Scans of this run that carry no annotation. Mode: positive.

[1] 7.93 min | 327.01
m/z	relative abundance
98.9850	1.00
174.9928	0.54
242.1006	0.03
251.0009	0.21
327.0084	0.03

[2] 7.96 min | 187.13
m/z	relative abundance
83.0863	0.09
88.0224	0.67
104.9930	0.62
105.0487	0.01
105.9962	0.01
127.0766	0.01
130.9388	0.01
142.0690	0.04
187.1268	1.00

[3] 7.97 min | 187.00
m/z	relative abundance
59.9910	0.01
83.0864	0.11
88.0224	1.00
89.0257	0.01
104.9930	0.82
105.0487	0.04
105.9965	0.01
130.9389	0.02
142.0690	0.06

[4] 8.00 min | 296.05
m/z	relative abundance
78.9767	0.03
88.0767	0.18
96.9224	0.03
107.9677	0.04
117.9660	0.03
184.0198	1.00
240.0825	0.61
250.9879	0.22
269.0360	0.08

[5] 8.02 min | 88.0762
m/z	relative abundance
70.0661	0.24
71.0695	0.01
72.0454	0.06
72.0818	0.11
88.0766	1.00

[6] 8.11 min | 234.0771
m/z	relative abundance
71.9224	0.01
79.9857	0.01
88.0224	0.04
96.8676	0.01
98.8614	0.01
101.0601	0.02
112.0740	0.17
112.8438	0.01
121.1502	0.01
128.9283	0.01
144.9934	0.71
155.0715	0.02
173.0812	0.06
187.8825	0.02
210.8999	0.13
217.1076	0.25
234.0778	1.00

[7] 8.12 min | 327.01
m/z	relative abundance
98.9850	1.00
174.9927	0.59
251.0010	0.22
327.0097	0.03

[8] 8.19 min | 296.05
m/z	relative abundance
54.9785	0.04
88.0766	0.17
119.8669	0.05
184.0200	1.00
240.0826	0.64
250.9885	0.32
269.0352	0.26

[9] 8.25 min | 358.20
m/z	relative abundance
86.0341	0.02
91.0552	0.02
124.0650	0.01
161.0964	0.12
191.1074	1.00
192.1108	0.04
330.9211	0.26
358.2018	0.41

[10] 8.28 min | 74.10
m/z	relative abundance
56.0506	0.85
57.0539	0.07
57.0709	0.01
74.0974	1.00

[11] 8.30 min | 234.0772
m/z	relative abundance
51.9118	0.01
62.9825	0.01
88.0224	0.04
107.9673	0.01
112.0739	0.22
144.9934	0.68
173.0813	0.05
179.1063	0.02
210.8993	0.06
217.1078	0.21
218.1115	0.01
234.0777	1.00

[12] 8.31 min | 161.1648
m/z	relative abundance
72.0817	1.00
73.0851	0.03
116.1076	0.60
117.1110	0.02
161.1653	0.46

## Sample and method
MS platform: Q Exactive
Preparation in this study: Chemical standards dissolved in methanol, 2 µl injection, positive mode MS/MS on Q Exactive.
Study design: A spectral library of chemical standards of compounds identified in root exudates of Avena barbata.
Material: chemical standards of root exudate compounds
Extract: methanol
Run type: standard
Method: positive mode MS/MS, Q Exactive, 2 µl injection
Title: Library of exudate compounds
Tags: Exudates, compounds, LCMS
Accession: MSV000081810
